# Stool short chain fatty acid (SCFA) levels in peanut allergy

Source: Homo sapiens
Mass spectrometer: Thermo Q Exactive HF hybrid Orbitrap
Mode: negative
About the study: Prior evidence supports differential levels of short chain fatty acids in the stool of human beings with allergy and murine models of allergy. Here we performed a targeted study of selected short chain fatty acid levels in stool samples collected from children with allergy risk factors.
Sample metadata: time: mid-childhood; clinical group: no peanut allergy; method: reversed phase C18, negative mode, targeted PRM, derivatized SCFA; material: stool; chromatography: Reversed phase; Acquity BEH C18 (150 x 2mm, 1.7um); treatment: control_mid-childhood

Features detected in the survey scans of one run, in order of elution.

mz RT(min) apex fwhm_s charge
365.003 8.98 1.3e4 3 -
411.038 8.98 9.5e3 3 -
438.874 8.98 8.3e3 38 -
267.112 8.98 7.5e3 3 -
304.089 8.98 7.5e3 2 -
225.916 8.98 6.9e3 17 -
219.931 8.98 5.2e3 18 -
316.875 8.98 5.0e3 9 -
174.996 8.99 2.2e4 9 -
302.092 8.99 2.1e4 3 -
402.090 8.99 1.0e4 3 -
181.016 8.99 1.0e4 12 -
345.229 8.99 9.8e3 2 -
336.168 8.99 8.0e3 2 -
207.984 8.99 5.0e3 13 -
297.993 8.99 6.8e3 21 -
168.920 8.99 5.4e3 15 -
249.030 8.99 5.0e3 16 -
365.889 9.00 8.8e3 3 -
234.088 9.00 6.3e3 3 -
407.141 9.00 6.2e3 2 -
243.010 9.00 6.1e3 14 -
194.966 9.00 5.4e3 11 -
341.126 9.00 2.9e4 3 1
430.862 9.00 7.2e3 58 -
294.986 9.01 1.2e4 50 -
199.899 9.01 7.9e3 3 -
386.863 9.01 5.2e3 14 -
242.875 9.01 8.7e3 14 -
154.898 9.01 8.0e3 59 -
457.112 9.01 6.8e3 1 -
287.913 9.01 6.0e3 3 -
173.081 9.01 1.1e4 17 -
281.003 9.01 8.7e3 25 -
261.893 9.01 7.2e3 56 -
293.885 9.02 1.4e4 59 -
257.186 9.02 6.3e3 3 -
214.018 9.03 1.4e4 25 -
268.076 9.03 1.2e4 4 -
472.221 9.03 9.2e3 3 -
182.896 9.03 5.2e3 15 -
367.159 9.04 2.4e4 3 1
199.899 9.04 8.1e3 1 -
166.955 9.04 5.0e3 21 -
482.878 9.04 7.0e3 36 -
193.926 9.05 6.3e3 49 -
199.921 9.05 5.3e3 1 -
420.860 9.05 5.0e3 8 -
368.890 9.06 3.0e4 69 -
320.891 9.06 1.6e4 59 -
208.072 9.06 6.6e3 15 -
387.107 9.06 8.8e3 3 -
196.946 9.06 7.9e3 21 -
322.887 9.06 2.1e4 61 -
401.926 9.06 1.5e4 60 -
471.203 9.06 1.3e4 3 -
458.862 9.06 8.9e3 35 -
230.900 9.06 7.4e3 20 -
378.168 9.06 6.1e3 2 -
235.995 9.07 7.4e3 12 -
212.911 9.08 7.3e3 25 -
344.979 9.08 1.4e4 8 -
345.032 9.09 7.6e3 3 -
363.043 9.09 7.4e3 2 -
342.177 9.09 7.4e3 3 -
386.863 9.09 6.7e3 7 -
306.074 9.09 6.2e3 3 -
299.027 9.09 1.0e4 3 -
437.099 9.09 5.9e3 3 -
232.998 9.09 5.9e3 34 -
388.183 9.09 5.9e3 3 -
207.918 9.09 5.3e3 4 -
278.971 9.09 5.2e3 9 -
261.851 9.10 2.1e4 59 -
436.152 9.10 1.1e4 3 -
471.243 9.10 2.3e4 3 1
329.839 9.10 1.1e4 57 -
325.863 9.10 8.4e3 8 -
464.118 9.10 7.8e3 3 -
404.844 9.10 5.2e3 6 -
309.160 9.11 7.3e3 4 -
190.888 9.11 6.3e3 13 -
159.893 9.11 5.5e3 8 -
189.053 9.11 5.1e3 11 -
345.865 9.11 5.0e3 7 -
442.149 9.11 3.1e4 3 1
246.158 9.11 1.2e4 3 -
291.166 9.11 1.0e4 3 -
342.052 9.11 9.9e3 3 -
411.855 9.11 5.3e3 15 -
280.131 9.12 7.6e3 3 -
379.109 9.12 6.3e3 3 -
176.883 9.12 5.6e3 18 -
407.873 9.12 8.8e3 59 -
344.049 9.12 7.8e3 3 -
300.919 9.12 5.1e3 14 -
345.902 9.13 2.0e4 60 -
204.937 9.13 5.4e3 4 -
215.010 9.13 1.9e4 3 -
165.894 9.13 1.6e4 58 -
243.148 9.13 1.4e4 3 -
209.935 9.13 1.3e4 59 -
369.906 9.13 1.2e4 59 -
307.150 9.13 1.0e4 3 -
209.919 9.13 6.9e3 46 -
160.935 9.14 1.8e4 30 -
323.939 9.14 5.1e3 11 -
222.052 9.14 1.6e4 3 -
465.239 9.14 1.3e4 2 -
410.878 9.14 5.1e3 4 -
443.258 9.15 3.1e4 2 1
406.235 9.15 5.5e3 1 -
470.276 9.15 5.3e3 2 -
443.096 9.15 2.5e4 3 1
174.997 9.15 1.8e4 2 -
478.134 9.15 1.5e4 3 -
387.172 9.15 1.0e4 3 -
466.163 9.15 9.4e3 4 -
411.185 9.15 8.6e3 3 -
181.017 9.15 8.5e3 2 -
481.877 9.15 5.9e3 46 -
379.821 9.15 5.3e3 2 -
451.115 9.16 2.2e4 2 -
360.153 9.16 8.3e3 3 -
360.975 9.16 5.6e3 12 -
199.899 9.16 7.0e3 9 -
444.892 9.16 6.0e3 57 -
357.134 9.16 5.8e3 2 -
388.874 9.16 5.4e3 5 -
187.888 9.16 5.0e3 3 -
451.271 9.17 2.7e4 3 1
473.253 9.17 9.1e3 3 -
272.954 9.17 5.6e3 17 -
405.265 9.17 2.1e4 2 1
205.936 9.18 3.6e4 5 -
449.015 9.18 1.8e4 2 -
318.028 9.18 1.0e4 2 -
333.182 9.18 5.7e3 3 -
262.912 9.18 3.4e4 61 -
332.995 9.18 3.4e4 2 -
408.225 9.18 2.1e4 3 -
350.097 9.18 1.6e4 3 -
189.921 9.18 1.4e4 62 -
472.221 9.18 1.0e4 3 -
282.110 9.18 2.9e4 3 -
304.092 9.18 2.8e4 3 -
334.993 9.18 2.3e4 2 -
298.157 9.18 1.7e4 23 -
470.144 9.18 1.1e4 2 -
316.030 9.18 1.0e4 2 -
381.027 9.18 9.1e3 3 -
191.071 9.18 7.5e3 8 -
234.158 9.18 6.0e3 57 -
280.938 9.18 5.9e3 46 -
336.990 9.18 5.9e3 2 -
489.830 9.18 5.8e3 11 -
261.920 9.18 5.6e3 12 -
164.046 9.18 5.4e3 1 -
354.040 9.18 5.0e3 2 -
398.887 9.19 1.0e4 59 -
393.172 9.19 9.2e3 11 -
229.937 9.19 7.4e3 56 -
181.016 9.19 9.1e3 2 -
370.998 9.19 6.6e3 2 -
493.201 9.19 6.1e3 1 -
222.886 9.19 5.0e3 3 -
454.210 9.20 3.5e4 3 1
162.019 9.20 1.3e4 2 -
367.907 9.20 1.0e4 59 -
339.110 9.20 1.4e4 2 -
427.859 9.21 2.4e4 61 -
482.273 9.22 2.2e4 2 -
491.185 9.22 1.7e4 3 -
204.966 9.22 1.1e4 1 -
224.999 9.22 2.9e4 8 -
174.914 9.22 2.7e4 6 -
337.058 9.22 2.3e4 6 -
448.042 9.22 2.1e4 1 -
254.917 9.22 1.8e4 7 -
275.880 9.23 2.6e4 64 -
326.188 9.23 2.3e4 6 -
234.912 9.24 3.5e4 70 -
456.076 9.24 3.3e4 2 -
388.088 9.24 3.2e4 4 -
292.164 9.24 2.5e4 4 -
352.081 9.24 2.2e4 2 -
153.052 9.25 3.5e4 3 -
284.132 9.25 2.9e4 4 -
182.977 9.26 3.6e4 5 -
309.154 9.26 3.1e4 5 -
396.891 9.26 2.9e4 3 -
209.085 9.26 2.7e4 5 -
356.148 9.26 2.5e4 4 -
359.872 9.26 2.3e4 77 -
415.074 9.26 3.5e4 5 -
391.092 9.26 2.3e4 5 -
172.941 9.27 3.0e4 85 -
174.997 9.28 2.3e4 6 -
291.884 9.28 1.9e4 13 -
443.866 9.28 2.2e4 13 -
